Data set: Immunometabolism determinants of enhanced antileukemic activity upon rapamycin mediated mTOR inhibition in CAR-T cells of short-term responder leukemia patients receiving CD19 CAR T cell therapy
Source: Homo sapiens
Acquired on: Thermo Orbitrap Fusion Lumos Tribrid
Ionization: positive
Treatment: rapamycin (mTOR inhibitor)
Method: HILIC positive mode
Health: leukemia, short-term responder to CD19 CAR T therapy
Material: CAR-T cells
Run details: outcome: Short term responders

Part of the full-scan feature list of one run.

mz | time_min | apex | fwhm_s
139.074 | 15.31 | 6.3e5 | 3
154.134 | 15.31 | 6.3e5 | 4
167.093 | 15.31 | 5.8e5 | 5
82.053 | 15.31 | 5.6e5 | 3
115.123 | 15.31 | 5.0e5 | 3
117.066 | 15.31 | 4.9e5 | 18
149.082 | 15.31 | 4.9e5 | 5
96.081 | 15.31 | 4.7e5 | 3
125.071 | 15.31 | 4.7e5 | 5
181.108 | 15.31 | 4.4e5 | 5
100.087 | 15.31 | 4.4e5 | 5
156.150 | 15.31 | 4.3e5 | 3
75.055 | 15.31 | 4.3e5 | 11
142.134 | 15.31 | 4.2e5 | 4
156.077 | 15.31 | 4.2e5 | 3
84.044 | 15.31 | 4.2e5 | 5
168.113 | 15.31 | 4.0e5 | 4
80.049 | 15.31 | 4.0e5 | 5
132.113 | 15.31 | 4.0e5 | 3
181.145 | 15.31 | 3.9e5 | 5
96.056 | 15.31 | 3.3e5 | 4
100.076 | 15.31 | 3.2e5 | 20
102.091 | 15.31 | 3.1e5 | 18
94.065 | 15.31 | 3.0e5 | 5
164.118 | 15.31 | 2.9e5 | 3
116.118 | 15.31 | 2.8e5 | 3
108.056 | 15.31 | 2.8e5 | 5
193.145 | 15.31 | 2.7e5 | 4
98.060 | 15.31 | 2.7e5 | 5
131.081 | 15.31 | 2.7e5 | 5
152.082 | 15.31 | 2.6e5 | 4
166.097 | 15.31 | 2.6e5 | 5
158.129 | 15.31 | 2.6e5 | 5
208.156 | 15.31 | 2.6e5 | 4
183.160 | 15.31 | 2.6e5 | 4
98.096 | 15.31 | 2.5e5 | 4
170.129 | 15.31 | 2.5e5 | 4
73.076 | 15.31 | 2.3e5 | 5
129.066 | 15.31 | 2.3e5 | 8
146.129 | 15.31 | 2.2e5 | 4
197.140 | 15.31 | 2.2e5 | 4
139.123 | 15.31 | 2.1e5 | 5
161.082 | 15.31 | 2.1e5 | 4
144.150 | 15.31 | 2.1e5 | 3
356.070 | 15.31 | 2.0e5 | 8
123.067 | 15.31 | 1.9e5 | 5
185.103 | 15.31 | 1.8e5 | 5
184.108 | 15.31 | 1.8e5 | 4
212.151 | 15.31 | 1.7e5 | 4
141.066 | 15.31 | 1.7e5 | 20
157.145 | 15.31 | 1.7e5 | 4
160.108 | 15.31 | 1.7e5 | 4
183.088 | 15.31 | 1.6e5 | 5
107.085 | 15.31 | 1.6e5 | 12
141.102 | 15.31 | 1.6e5 | 5
172.108 | 15.31 | 1.6e5 | 5
297.083 | 15.31 | 1.5e5 | 10
168.149 | 15.31 | 1.5e5 | 5
132.077 | 15.31 | 1.4e5 | 5
182.129 | 15.31 | 1.3e5 | 3
223.064 | 15.31 | 1.3e5 | 12
187.119 | 15.31 | 1.3e5 | 5
143.118 | 15.31 | 1.2e5 | 5
198.171 | 15.31 | 1.2e5 | 6
135.076 | 15.31 | 1.2e5 | 4
171.113 | 15.31 | 1.2e5 | 4
105.066 | 15.31 | 1.2e5 | 6
299.062 | 15.31 | 1.2e5 | 5
105.102 | 15.31 | 1.2e5 | 3
133.097 | 15.31 | 1.1e5 | 5
122.071 | 15.32 | 1.5e6 | 5
89.071 | 15.32 | 1.4e6 | 5
138.103 | 15.32 | 1.3e6 | 3
128.082 | 15.32 | 1.2e6 | 3
115.087 | 15.32 | 1.1e6 | 3
165.113 | 15.32 | 1.0e6 | 5
136.087 | 15.32 | 1.0e6 | 5
140.118 | 15.32 | 9.5e5 | 5
144.113 | 15.32 | 7.1e5 | 5
157.108 | 15.32 | 6.9e5 | 5
70.065 | 15.32 | 6.8e5 | 4
194.140 | 15.32 | 6.7e5 | 5
171.124 | 15.32 | 6.5e5 | 5
144.077 | 15.32 | 5.9e5 | 5
156.113 | 15.32 | 5.7e5 | 5
155.093 | 15.32 | 5.7e5 | 5
139.098 | 15.32 | 5.6e5 | 5
86.084 | 15.32 | 5.5e5 | 3
82.065 | 15.32 | 5.3e5 | 4
143.082 | 15.32 | 5.1e5 | 5
179.129 | 15.32 | 4.5e5 | 5
76.039 | 15.32 | 4.4e5 | 4
86.096 | 15.32 | 4.2e5 | 4
138.066 | 15.32 | 3.9e5 | 5
183.124 | 15.32 | 3.9e5 | 4
180.124 | 15.32 | 3.9e5 | 5
123.092 | 15.32 | 3.8e5 | 4
127.123 | 15.32 | 3.8e5 | 3
173.140 | 15.32 | 3.7e5 | 4
178.109 | 15.32 | 3.6e5 | 5
